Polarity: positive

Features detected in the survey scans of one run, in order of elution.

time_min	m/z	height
16.62	313.240	3.0e1
16.62	546.509	2.6e1
16.62	583.480	2.0e1
16.62	112.087	1.9e1
16.62	102.095	1.9e1
16.62	481.441	1.2e1
16.62	576.555	4.3e1
16.62	579.572	3.6e1
16.62	583.600	3.4e1
16.62	659.621	3.1e1
16.62	523.502	2.5e1
16.62	547.493	2.4e1
16.62	612.189	1.9e1
16.62	558.481	1.8e1
16.62	147.935	1.3e1
16.62	171.152	1.2e1
16.63	582.600	4.8e1
16.63	588.548	4.4e1
16.63	671.626	2.7e1
16.63	494.468	2.2e1
16.63	506.464	2.1e1
16.63	498.512	1.5e1
16.63	658.524	1.5e1
16.64	644.615	4.1e1
16.64	581.585	3.7e1
16.64	540.544	3.6e1
16.64	690.685	3.5e1
16.64	637.656	2.7e1
16.64	542.569	2.6e1
16.64	611.632	2.5e1
16.64	397.337	2.2e1
16.64	702.558	2.0e1
16.64	699.634	1.8e1
16.64	617.457	1.1e1
16.65	590.569	5.3e1
16.65	607.599	4.7e1
16.65	595.598	4.2e1
16.65	676.669	3.6e1
16.65	645.597	3.5e1
16.65	602.575	3.3e1
16.65	600.541	3.1e1
16.65	597.619	2.1e1
16.65	641.592	2.0e1
16.65	339.351	1.5e1
16.65	761.594	9.3e0
16.66	540.554	3.6e1
16.66	551.530	3.4e1
16.66	553.544	3.3e1
16.66	508.494	3.1e1
16.66	399.320	2.9e1
16.66	102.128	2.7e1
16.66	273.171	2.1e1
16.67	436.352	5.1e1
16.67	609.612	4.3e1
16.67	422.343	3.5e1
16.67	510.501	3.2e1
16.67	549.512	2.7e1
16.67	535.495	2.2e1
16.67	519.471	1.6e1
16.68	568.584	5.0e1
16.68	261.144	3.8e1
16.68	656.608	3.1e1
16.68	567.573	3.1e1
16.68	511.512	1.6e1
16.68	489.330	1.5e1
16.68	663.469	3.2e1
16.68	617.590	3.0e1
16.68	553.553	2.9e1
16.68	372.324	2.5e1
16.68	496.489	2.3e1
16.68	487.368	2.0e1
16.68	679.711	1.9e1
16.68	752.526	1.1e1
16.69	631.597	3.2e1
16.69	685.661	1.5e1
16.70	660.650	3.9e1
16.70	652.680	3.7e1
16.70	574.538	3.3e1
16.70	527.539	1.5e1
16.71	601.549	3.6e1
16.71	102.090	2.7e1
16.71	643.594	2.5e1
16.71	496.499	2.2e1
16.71	532.499	2.0e1
16.72	576.552	4.7e1
16.72	688.663	3.8e1
16.72	704.707	3.2e1
16.72	558.512	2.8e1
16.72	671.619	2.3e1
16.72	506.470	2.2e1
16.72	124.090	1.8e1
16.73	591.566	4.4e1
16.73	357.265	3.6e1
16.73	521.479	1.9e1
16.73	478.431	1.3e1
16.73	644.613	4.7e1
16.73	668.638	3.8e1
16.73	548.522	3.3e1
16.73	424.354	1.0e1
16.73	304.980	1.0e1
